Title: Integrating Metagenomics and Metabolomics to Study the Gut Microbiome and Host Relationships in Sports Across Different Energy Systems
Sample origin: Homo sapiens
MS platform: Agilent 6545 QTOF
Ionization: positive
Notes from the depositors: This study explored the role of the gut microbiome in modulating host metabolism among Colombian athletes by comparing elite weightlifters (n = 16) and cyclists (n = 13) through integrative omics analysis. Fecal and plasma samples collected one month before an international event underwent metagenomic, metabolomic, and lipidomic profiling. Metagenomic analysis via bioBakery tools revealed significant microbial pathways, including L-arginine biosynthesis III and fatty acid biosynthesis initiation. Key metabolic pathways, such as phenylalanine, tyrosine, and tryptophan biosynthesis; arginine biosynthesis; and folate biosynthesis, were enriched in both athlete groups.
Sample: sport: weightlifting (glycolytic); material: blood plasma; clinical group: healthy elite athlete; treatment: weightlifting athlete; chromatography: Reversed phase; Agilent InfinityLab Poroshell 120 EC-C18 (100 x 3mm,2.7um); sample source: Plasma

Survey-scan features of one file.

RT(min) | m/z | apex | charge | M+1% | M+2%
19.43 | 170.867 | 1.7e3 | - | - | -
19.43 | 117.958 | 1.5e3 | - | - | -
19.43 | 114.965 | 1.4e3 | - | - | -
19.43 | 85.930 | 1.3e3 | - | - | -
19.45 | 81.946 | 3.7e3 | - | - | -
19.45 | 97.932 | 2.5e3 | - | - | -
19.45 | 74.945 | 2.0e3 | - | - | -
19.45 | 97.970 | 1.4e3 | - | - | -
19.47 | 179.880 | 7.1e3 | - | - | -
19.47 | 161.870 | 5.5e3 | - | - | -
19.47 | 105.945 | 3.0e3 | - | - | -
19.47 | 217.860 | 2.1e3 | - | - | -
19.47 | 104.947 | 1.7e3 | - | - | -
19.47 | 86.945 | 1.6e3 | - | - | -
19.47 | 106.952 | 1.3e3 | - | - | -
19.48 | 178.872 | 3.9e3 | - | - | -
19.48 | 480.768 | 2.6e3 | - | - | -
19.48 | 296.807 | 2.5e3 | - | - | -
19.48 | 178.922 | 2.0e3 | - | - | -
19.48 | 73.969 | 2.0e3 | - | - | -
19.48 | 197.890 | 1.7e3 | - | - | -
19.48 | 101.949 | 1.6e3 | - | - | -
19.50 | 100.948 | 4.6e3 | - | - | -
19.50 | 74.953 | 2.6e3 | - | - | -
19.50 | 312.803 | 2.3e3 | - | - | -
19.52 | 144.867 | 2.2e3 | - | - | -
19.52 | 244.866 | 1.9e3 | - | - | -
19.52 | 70.958 | 1.9e3 | - | - | -
19.52 | 180.887 | 1.9e3 | - | - | -
19.52 | 141.958 | 1.5e3 | - | - | -
19.52 | 125.927 | 1.4e3 | - | - | -
19.52 | 247.861 | 1.4e3 | - | - | -
19.52 | 101.960 | 1.3e3 | - | - | -
19.52 | 190.899 | 1.2e3 | - | - | -
19.53 | 86.937 | 3.5e3 | - | - | -
19.53 | 79.942 | 3.5e3 | - | - | -
19.53 | 122.964 | 2.1e3 | - | - | -
19.53 | 143.859 | 2.1e3 | - | - | -
19.53 | 109.943 | 1.9e3 | - | - | -
19.53 | 89.959 | 1.8e3 | - | - | -
19.53 | 324.802 | 1.4e3 | - | - | -
19.55 | 202.873 | 1.9e3 | - | - | -
19.55 | 177.884 | 1.6e3 | - | - | -
19.55 | 159.874 | 1.4e3 | - | - | -
19.55 | 284.807 | 1.3e3 | - | - | -
19.57 | 115.943 | 4.4e3 | - | - | -
19.57 | 230.890 | 1.7e3 | - | - | -
19.57 | 507.723 | 1.3e3 | - | - | -
19.58 | 88.952 | 7.7e3 | - | - | -
19.58 | 56.942 | 4.5e3 | - | - | -
19.58 | 208.883 | 4.5e3 | - | - | -
19.58 | 206.917 | 3.2e3 | - | - | -
19.58 | 247.864 | 1.7e3 | - | - | -
19.58 | 207.876 | 1.4e3 | - | - | -
19.63 | 81.946 | 3.5e3 | - | - | -
19.63 | 91.955 | 3.3e3 | - | - | -
19.65 | 111.968 | 1.6e3 | - | - | -
19.65 | 102.955 | 1.5e3 | - | - | -
19.66 | 90.957 | 4.9e3 | - | - | -
19.70 | 103.940 | 2.5e3 | - | - | -
19.71 | 90.974 | 2.5e3 | - | - | -
19.76 | 99.967 | 7.0e3 | - | - | -
19.76 | 100.956 | 3.0e3 | - | - | -
19.78 | 136.908 | 1.8e3 | - | - | -
19.85 | 168.924 | 1.8e3 | - | - | -
19.86 | 170.914 | 1.9e3 | - | - | -
19.91 | 99.975 | 2.3e3 | - | - | -
20.01 | 79.006 | 1.4e3 | - | - | -
20.09 | 167.917 | 1.5e3 | - | - | -
20.21 | 218.867 | 1.4e3 | - | - | -
20.24 | 90.957 | 2.7e3 | - | - | -
20.26 | 121.064 | 1.9e3 | - | - | -
20.29 | 101.940 | 2.0e3 | - | - | -
20.29 | 156.974 | 1.7e3 | - | - | -
20.39 | 75.974 | 1.4e3 | - | - | -
20.42 | 96.961 | 1.6e3 | - | - | -
20.59 | 67.998 | 1.8e3 | - | - | -
20.59 | 177.864 | 1.4e3 | - | - | -
20.62 | 72.946 | 4.9e3 | - | - | -
20.70 | 99.959 | 2.6e3 | - | - | -
20.74 | 79.006 | 1.3e3 | - | - | -
20.77 | 119.090 | 1.5e3 | - | - | -
20.89 | 76.943 | 1.2e3 | - | - | -
20.97 | 122.054 | 1.7e3 | - | - | -
21.07 | 99.958 | 2.0e3 | - | - | -
21.08 | 116.972 | 1.6e3 | - | - | -
21.27 | 99.958 | 2.4e3 | - | - | -
21.43 | 156.974 | 1.5e3 | - | - | -
21.50 | 90.958 | 1.7e3 | - | - | -
